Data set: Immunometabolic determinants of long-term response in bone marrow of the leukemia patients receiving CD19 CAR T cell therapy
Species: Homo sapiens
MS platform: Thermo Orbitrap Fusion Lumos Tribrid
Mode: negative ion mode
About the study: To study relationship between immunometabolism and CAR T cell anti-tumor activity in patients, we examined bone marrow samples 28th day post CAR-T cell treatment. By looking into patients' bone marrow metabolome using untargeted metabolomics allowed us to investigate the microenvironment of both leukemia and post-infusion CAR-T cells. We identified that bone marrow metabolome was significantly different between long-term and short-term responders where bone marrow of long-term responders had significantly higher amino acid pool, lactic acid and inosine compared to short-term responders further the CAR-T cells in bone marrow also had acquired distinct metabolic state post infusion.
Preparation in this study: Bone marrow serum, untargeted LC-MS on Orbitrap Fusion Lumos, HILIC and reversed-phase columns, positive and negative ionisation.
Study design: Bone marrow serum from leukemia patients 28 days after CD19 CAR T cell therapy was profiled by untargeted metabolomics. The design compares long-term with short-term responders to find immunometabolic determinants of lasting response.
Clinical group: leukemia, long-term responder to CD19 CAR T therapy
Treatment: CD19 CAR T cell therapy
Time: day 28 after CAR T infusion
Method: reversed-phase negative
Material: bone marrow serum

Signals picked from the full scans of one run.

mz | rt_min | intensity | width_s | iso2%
257.1007 | 5.72 | 9.8e5 | 3 | -
298.9890 | 5.72 | 6.3e5 | 4 | 5
261.9781 | 5.72 | 5.7e5 | 3 | -
288.0303 | 5.72 | 5.6e5 | 3 | -
300.0308 | 5.72 | 4.0e5 | 3 | -
199.9782 | 5.72 | 2.8e5 | 4 | -
299.0417 | 5.72 | 2.3e5 | 3 | -
375.0234 | 5.72 | 1.9e5 | 3 | -
259.0767 | 5.72 | 1.9e5 | 3 | -
319.0714 | 5.72 | 1.8e5 | 3 | -
223.9923 | 5.72 | 1.8e5 | 4 | -
420.0630 | 5.74 | 1.8e5 | 3 | -
343.1275 | 5.75 | 3.4e5 | 3 | -
383.0727 | 5.75 | 2.9e5 | 3 | -
149.0277 | 5.75 | 2.0e5 | 3 | -
481.6595 | 5.76 | 9.7e5 | 2 | -
145.0506 | 5.76 | 6.3e5 | 3 | -
583.0927 | 5.76 | 6.1e5 | 3 | -
501.6324 | 5.76 | 5.8e5 | 3 | -
329.0262 | 5.76 | 5.5e5 | 3 | 107
355.0254 | 5.76 | 5.1e5 | 3 | -
741.1774 | 5.76 | 4.7e5 | 2 | -
487.1124 | 5.76 | 3.1e5 | 3 | -
964.3261 | 5.76 | 3.0e5 | 3 | -
492.6505 | 5.76 | 2.4e5 | 2 | -
505.0765 | 5.76 | 2.2e5 | 3 | -
565.0877 | 5.76 | 2.1e5 | 3 | -
131.0350 | 5.76 | 2.0e5 | 42 | -
411.0680 | 5.76 | 1.8e5 | 3 | -
475.1472 | 5.76 | 1.7e5 | 3 | -
116.0505 | 5.77 | 1.2e6 | 3 | -
261.0410 | 5.77 | 1.0e6 | 3 | 36
655.2267 | 5.77 | 1.0e6 | 2 | -
142.0661 | 5.77 | 6.2e5 | 3 | -
333.0405 | 5.77 | 6.0e5 | 3 | -
649.2096 | 5.77 | 5.6e5 | 2 | -
348.0049 | 5.77 | 5.5e5 | 3 | -
497.1419 | 5.77 | 5.2e5 | 3 | -
489.1064 | 5.77 | 5.2e5 | 3 | -
491.1248 | 5.77 | 4.9e5 | 3 | -
